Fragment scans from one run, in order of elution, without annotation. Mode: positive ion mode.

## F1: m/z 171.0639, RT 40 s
#Peak m/z  RA
84.0800  1323
84.9590  1274
89.9413  1715
108.9626  1422
111.0848  1814
130.9460  883
142.9615  1030
147.9936  1127
148.0209  3381
149.9411  1372
149.9916  1814
150.0172  1030
154.1224  1863
165.9827  1569
167.9593  3381
171.0630  10000

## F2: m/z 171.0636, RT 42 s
#Peak m/z  RA
93.0729  489
107.9640  1042
129.9341  1271
131.9259  977
131.9851  2117
148.9810  1140
149.9368  1302
152.9670  912
162.0057  782
171.0627  10000

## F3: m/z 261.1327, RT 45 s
#Peak m/z  RA
84.9604  383
129.0584  1150
165.9022  1185
197.0023  1394
217.9226  1150
236.8733  1289
248.9637  1428
255.9301  871
259.1095  662
261.1327  10000

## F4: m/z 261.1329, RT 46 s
#Peak m/z  RA
90.9503  1232
141.0253  840
178.9202  1064
187.9103  728
203.0762  1316
214.9279  728
219.9566  308
220.9233  1316
232.8533  700
259.1204  672
261.1307  10000

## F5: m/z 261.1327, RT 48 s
#Peak m/z  RA
110.9561  582
133.0985  1027
151.9920  753
155.9737  1165
172.9903  1096
231.9211  1370
237.9452  959
239.9683  753
250.7614  1610
259.1202  1506
261.1348  10000

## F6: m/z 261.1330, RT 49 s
#Peak m/z  RA
84.9594  958
178.9920  778
201.9886  449
203.9386  659
209.0384  748
227.9579  958
233.0345  629
235.0458  1018
236.8882  898
239.8668  599
259.1135  839
261.1310  10000

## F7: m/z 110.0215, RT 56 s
#Peak m/z  RA
81.9373  671
86.0049  3066
87.0048  6934
90.9501  1661
95.0105  1022
95.0744  479
96.0096  10000
96.0555  447
100.0491  607

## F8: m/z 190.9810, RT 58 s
#Peak m/z  RA
80.9311  1025
101.0596  942
105.9650  984
121.9647  1147
123.9666  3237
126.9422  1763
141.9713  1107
143.9639  1434
144.9856  492
149.0492  2705
149.9667  738
154.9634  1394
167.0565  10000
167.9640  5576
168.0536  1229
168.9460  942
178.7982  533
178.9760  1311
179.9732  820
180.9098  1229
181.0423  1639

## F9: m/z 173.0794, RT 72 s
#Peak m/z  RA
84.9556  1692
85.9455  950
88.9551  920
109.1009  1068
109.9701  1009
118.9450  831
120.9814  504
122.0255  1543
125.9614  1454
127.9685  682
131.9289  2136
145.9474  682
149.9359  623
150.0166  2136
151.9333  623
154.9702  1009
155.0715  1127
167.9482  1781
173.0800  10000

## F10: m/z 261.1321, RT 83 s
#Peak m/z  RA
162.9251  1044
164.0335  1246
165.0219  1160
190.8901  580
208.9403  898
211.7891  377
211.9361  870
235.9605  696
238.8760  840
255.9176  1188
259.1093  1797
261.1335  10000

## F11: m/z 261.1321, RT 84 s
#Peak m/z  RA
102.9695  1296
151.0112  370
196.9959  771
217.9872  525
218.9398  895
236.9523  833
237.9431  2037
255.9939  1296
261.1314  10000

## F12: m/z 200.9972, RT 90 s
#Peak m/z  RA
85.9446  1238
107.9531  1000
113.9660  1619
114.9700  4143
128.9525  10000
131.9751  1143
132.9708  1571
135.9507  2285
137.9649  2047
138.9625  1619
146.9636  1952
153.9575  1428
158.8296  1476
158.9610  3904
172.8750  1666
175.9832  1809
176.9774  7808
177.0200  1666
178.9801  1714
180.8894  1523
192.0254  524
194.9465  1523

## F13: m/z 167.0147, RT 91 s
#Peak m/z  RA
84.9594  10000
87.0457  1246
92.9465  729
120.9799  1885
125.9841  1915
133.9816  851
141.0228  669
143.9678  699
143.9984  881
149.0861  1793
162.0127  2250

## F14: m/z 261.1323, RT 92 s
#Peak m/z  RA
84.9589  803
109.9618  663
119.0494  542
194.0130  422
199.1694  462
226.9412  562
232.0178  623
237.9437  442
250.0294  683
259.1177  1606
261.1303  10000

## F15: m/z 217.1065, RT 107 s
#Peak m/z  RA
84.9585  533
87.0434  1041
99.0522  837
111.0219  888
129.9740  482
135.9248  888
138.9655  1270
148.9852  508
151.9361  787
153.9421  1371
157.9267  482
164.0224  990
170.9612  685
172.0011  1091
172.0214  787
173.0823  508
174.9315  609
176.0123  863
192.9622  710
194.8687  660
198.1899  762
202.9343  1041
217.1063  10000

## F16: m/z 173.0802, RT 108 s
#Peak m/z  RA
84.9611  2253
90.9049  916
92.9654  1057
107.9520  1127
116.9625  810
121.9549  423
128.9896  1338
131.9301  845
131.9763  1127
132.9601  1091
144.9868  986
148.9767  845
149.9451  1971
150.0140  2605
151.0189  739
153.9570  1338
153.9828  951
155.9746  880
167.9559  704
168.9567  951
173.0807  10000

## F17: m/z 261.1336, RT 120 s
#Peak m/z  RA
145.0737  815
168.9245  1096
201.8661  1039
214.9283  787
216.9012  393
219.8988  983
230.9461  450
236.0031  731
237.9183  1039
237.9544  2642
247.8512  365
261.1328  10000

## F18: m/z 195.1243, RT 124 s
#Peak m/z  RA
75.0253  1745
89.0616  2500
97.9913  1038
107.0501  2971
133.0860  3255
135.0461  10000
136.0768  1320
140.0133  1132
152.9528  1415
167.9587  1132
168.9971  1650
170.9657  896
171.9581  3301
173.9842  1510
184.9549  613
195.1207  1556

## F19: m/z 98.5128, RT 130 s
#Peak m/z  RA
86.0087  2147
87.0046  5615
90.9441  676
96.0104  10000

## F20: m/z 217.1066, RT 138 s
#Peak m/z  RA
92.8995  1284
99.0458  811
130.0449  1182
133.9332  642
151.9399  1385
173.0000  1047
192.1215  1182
192.9584  1182
193.9833  405
202.9623  1149
217.1035  10000

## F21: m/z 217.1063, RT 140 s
#Peak m/z  RA
101.0246  1009
101.0606  891
148.9862  1009
151.9364  861
217.1048  10000

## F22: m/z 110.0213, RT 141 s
#Peak m/z  RA
77.9998  1780
86.0034  1055
87.0048  10000
87.1037  659
95.0136  2527
96.0107  7163
99.0135  1758
100.1199  879
103.9768  747
105.0142  2000

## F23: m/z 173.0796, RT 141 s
#Peak m/z  RA
90.9062  1423
110.9155  974
131.9321  3071
132.0122  1722
138.9935  1124
141.9537  1161
144.0029  1686
144.9836  450
148.9735  1385
149.9405  5767
150.0151  6479
153.9609  936
156.9811  1536
167.9538  1086
173.0796  10000

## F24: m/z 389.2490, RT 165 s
#Peak m/z  RA
89.0619  443
110.1070  479
141.8866  467
147.0399  292
149.0264  735
154.9714  443
167.0134  268
169.1353  397
179.0161  362
211.1326  222
218.8592  292
224.0817  350
259.0795  233
270.8574  374
273.1584  280
289.1223  432
316.9858  479
327.1617  292
328.1912  490
349.3469  560
369.3571  292
387.2357  2649
389.2537  10000

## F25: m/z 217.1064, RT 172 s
#Peak m/z  RA
92.8978  323
133.9306  645
151.9362  1589
186.1098  530
198.1891  1014
207.9636  991
214.8883  369
217.1043  10000

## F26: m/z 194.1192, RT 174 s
#Peak m/z  RA
87.0438  905
89.0621  1357
109.9580  2058
117.9997  1152
131.0714  2181
135.0427  1152
140.9853  1317
151.9520  1193
164.9833  782
169.9618  2058
170.9180  1399
170.9460  1235
175.0957  988
194.1165  10000

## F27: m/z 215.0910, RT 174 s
#Peak m/z  RA
101.0623  1006
111.0395  1006
122.9641  546
126.9753  977
129.0715  1178
131.9288  1006
149.9421  804
153.9427  1006
163.0085  1466
172.9561  2156
193.9603  718
203.0215  546
203.9412  891
207.9861  690
215.0925  10000

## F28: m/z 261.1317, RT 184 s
#Peak m/z  RA
154.9758  956
167.9395  1030
188.9214  735
191.9893  1508
194.8211  1691
205.9465  1066
259.1207  1434
261.1323  10000

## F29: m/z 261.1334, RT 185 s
#Peak m/z  RA
147.1132  735
214.0774  913
236.9119  579
238.9156  1113
249.9183  757
259.1186  1737
261.1341  10000

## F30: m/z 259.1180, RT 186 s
#Peak m/z  RA
121.9649  646
145.1021  843
177.9774  562
181.9973  1096
198.8947  618
206.8939  703
207.2064  618
212.0021  1011
230.2425  534
233.8484  1011
237.2132  955
249.9100  927
256.7601  337
257.2637  759
259.1162  10000

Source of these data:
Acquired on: maXis
Study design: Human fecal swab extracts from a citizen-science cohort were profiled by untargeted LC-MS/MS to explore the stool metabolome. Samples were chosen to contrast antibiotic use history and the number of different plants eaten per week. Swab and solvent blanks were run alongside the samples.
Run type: blank
Study: AMG 500 09202016
